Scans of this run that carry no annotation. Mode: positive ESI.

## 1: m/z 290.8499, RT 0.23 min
83.0485 <0.04>
84.0799 <0.08>
86.0954 <0.08>
101.0593 <0.17>
122.9242 <0.06>
128.1045 <0.05>
132.1017 <0.30>
144.1015 <0.04>
145.1331 <0.13>
160.1324 <1.00>
161.1331 <0.10>

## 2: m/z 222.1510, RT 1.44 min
91.0532 <0.03>
106.0662 <0.05>
107.0721 <0.78>
108.0764 <0.07>
119.0704 <0.03>
120.0808 <0.03>
122.0953 <1.00>
123.0995 <0.10>

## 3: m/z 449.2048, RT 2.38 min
86.0945 <0.08>
87.0931 <0.05>
178.0534 <0.07>
199.1149 <0.07>
213.0741 <0.19>
252.0925 <0.07>
269.1462 <0.07>
271.0408 <0.08>
304.0960 <0.07>
349.9545 <0.06>
409.6652 <0.06>
419.2213 <0.06>
449.1986 <1.00>

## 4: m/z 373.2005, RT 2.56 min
84.0803 <0.59>
86.0945 <0.07>
96.0819 <0.08>
108.0791 <0.07>
110.0735 <0.11>
118.0833 <0.07>
122.0592 <0.10>
128.0708 <0.10>
129.1017 <0.07>
130.0861 <0.27>
136.0574 <0.07>
152.0686 <0.07>
164.0730 <0.10>
166.0827 <0.09>
170.0770 <0.10>
180.1399 <0.17>
205.1323 <0.09>
206.1181 <0.20>
225.1602 <1.00>
226.1632 <0.17>
251.1367 <0.82>
252.1352 <0.08>
281.1486 <0.26>
283.1627 <0.09>
297.1800 <0.08>
299.1615 <0.28>
302.1473 <0.06>
341.1646 <0.07>

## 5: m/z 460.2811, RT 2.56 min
70.0637 <0.07>
72.0804 <0.06>
86.0965 <0.46>
87.0543 <0.05>
114.0922 <0.12>
141.1025 <0.05>
157.1343 <0.12>
159.1122 <1.00>
160.1136 <0.05>
161.0872 <0.05>
184.0682 <0.05>
185.1301 <0.09>
185.1659 <0.08>
186.1280 <0.06>
187.1063 <0.40>
188.1116 <0.17>
201.1233 <0.05>
213.1659 <0.05>
230.0767 <0.05>
233.0993 <0.06>
242.0938 <0.06>
245.1136 <0.05>
262.0675 <0.04>
298.0410 <0.05>
300.1864 <0.05>
326.1857 <0.05>
384.8432 <0.05>
396.1172 <0.04>

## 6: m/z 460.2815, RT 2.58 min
69.0695 <0.07>
72.0800 <0.10>
84.0799 <0.12>
86.0954 <0.75>
104.0508 <0.05>
114.0986 <0.05>
129.1396 <0.05>
130.0844 <0.05>
140.0809 <0.05>
157.1336 <0.11>
159.1117 <1.00>
160.1122 <0.07>
161.0890 <0.15>
185.1283 <0.24>
187.1057 <0.34>
213.1613 <0.05>
214.1686 <0.05>
230.0777 <0.05>
239.1151 <0.07>
240.1316 <0.06>
242.1406 <0.05>
255.1699 <0.05>
264.0862 <0.05>
282.1821 <0.06>
330.1497 <0.07>
335.1522 <0.06>
341.1454 <0.06>
404.0165 <0.05>

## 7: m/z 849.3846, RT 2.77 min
186.0909 <0.05>
273.1200 <0.05>
303.1673 <0.06>
330.1359 <0.05>
360.1913 <0.04>
385.1504 <0.07>
403.1495 <0.04>
430.1927 <0.04>
447.2216 <0.09>
448.2151 <0.04>
459.1975 <0.04>
471.1949 <0.05>
489.1900 <0.04>
490.1946 <0.07>
491.2050 <0.05>
564.2495 <0.04>
576.2630 <0.13>
595.2242 <0.05>
640.2408 <0.05>
647.2800 <0.04>
657.2708 <0.06>
658.2545 <0.07>
675.2718 <0.23>
677.2878 <0.04>
732.2991 <0.08>
831.3545 <0.04>
833.3351 <0.05>
849.3740 <1.00>

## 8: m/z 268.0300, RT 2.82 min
93.0332 <0.04>
97.0118 <0.08>
103.0528 <0.05>
107.0446 <0.06>
121.0094 <0.20>
123.0266 <0.07>
124.0262 <0.04>
125.0049 <0.11>
134.0051 <0.14>
137.0048 <0.05>
149.0052 <0.23>
150.0148 <0.05>
150.0351 <0.04>
152.0155 <1.00>
153.0192 <0.05>
154.0111 <0.05>
160.0234 <0.04>
162.0090 <0.03>
165.0243 <0.03>
166.0299 <0.03>
176.0221 <0.04>
177.0245 <0.13>
178.0325 <0.09>
180.0101 <0.93>
181.0127 <0.05>
190.0454 <0.05>
223.1467 <0.03>
250.0182 <0.17>

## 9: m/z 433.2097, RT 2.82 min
86.0944 <1.00>
94.0653 <0.31>
101.0686 <0.29>
114.0582 <0.40>
120.0802 <0.41>
129.1011 <0.74>
136.0753 <0.77>
138.0895 <0.37>
159.0900 <0.38>
194.0928 <0.30>
196.1100 <0.28>
199.1790 <0.29>
204.0104 <0.43>
207.0548 <0.29>
222.0908 <0.29>
233.0551 <0.32>
247.9950 <0.33>
248.9949 <0.28>
258.0720 <0.31>
377.1426 <0.28>

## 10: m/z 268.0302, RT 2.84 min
89.0380 <0.05>
97.0097 <0.05>
107.0479 <0.04>
108.0424 <0.05>
109.0089 <0.04>
121.0092 <0.19>
122.0146 <0.06>
123.0253 <0.06>
125.0046 <0.16>
133.0099 <0.04>
134.0080 <0.10>
145.0526 <0.05>
149.0051 <0.18>
150.0119 <0.07>
150.0367 <0.08>
152.0161 <1.00>
153.0179 <0.08>
154.0127 <0.06>
160.0173 <0.04>
162.0109 <0.06>
177.0240 <0.07>
178.0305 <0.14>
180.0108 <0.97>
181.0132 <0.13>
204.0109 <0.08>
250.0183 <0.09>
251.0231 <0.04>
268.0263 <0.17>

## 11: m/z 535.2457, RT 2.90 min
72.0794 <0.07>
84.0769 <0.07>
97.0762 <0.07>
110.0704 <0.10>
114.1020 <1.00>
115.1049 <0.08>
120.0791 <0.10>
126.0892 <0.06>
136.0735 <0.07>
174.0964 <0.06>
216.1227 <0.05>
226.1229 <0.08>
235.0883 <0.06>
244.0947 <0.07>
263.0990 <0.06>
265.0808 <0.06>
275.0958 <0.11>
283.0853 <0.08>
287.1581 <0.06>
353.1092 <0.06>
361.1816 <0.06>
388.0517 <0.05>
407.0671 <0.05>
413.1280 <0.05>
431.2268 <0.05>
473.1443 <0.53>
474.1436 <0.26>
475.1552 <0.05>

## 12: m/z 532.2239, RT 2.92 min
70.0647 <0.04>
72.0809 <0.03>
84.0808 <0.03>
110.0704 <0.03>
114.1014 <0.18>
116.0707 <0.03>
129.1030 <0.08>
136.0754 <0.04>
167.1160 <0.03>
173.0886 <0.04>
189.0885 <0.03>
196.0895 <0.03>
225.1248 <0.05>
229.1546 <0.05>
265.0841 <0.06>
275.0908 <0.12>
279.1340 <0.04>
293.0807 <0.06>
294.0880 <0.03>
297.1158 <0.03>
325.1043 <0.04>
341.0968 <0.03>
342.1122 <0.06>
343.0930 <0.04>
473.1441 <1.00>
474.1489 <0.30>
475.1519 <0.07>
530.1765 <0.04>

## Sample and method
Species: Homo sapiens
Instrument: maXis
Preparation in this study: Fecal extracts analysed by C18 reversed-phase UHPLC coupled to a high-resolution Q-Exactive mass spectrometer.
Sample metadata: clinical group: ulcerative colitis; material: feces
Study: IBD Severity Part 2 Human Samples
Accession: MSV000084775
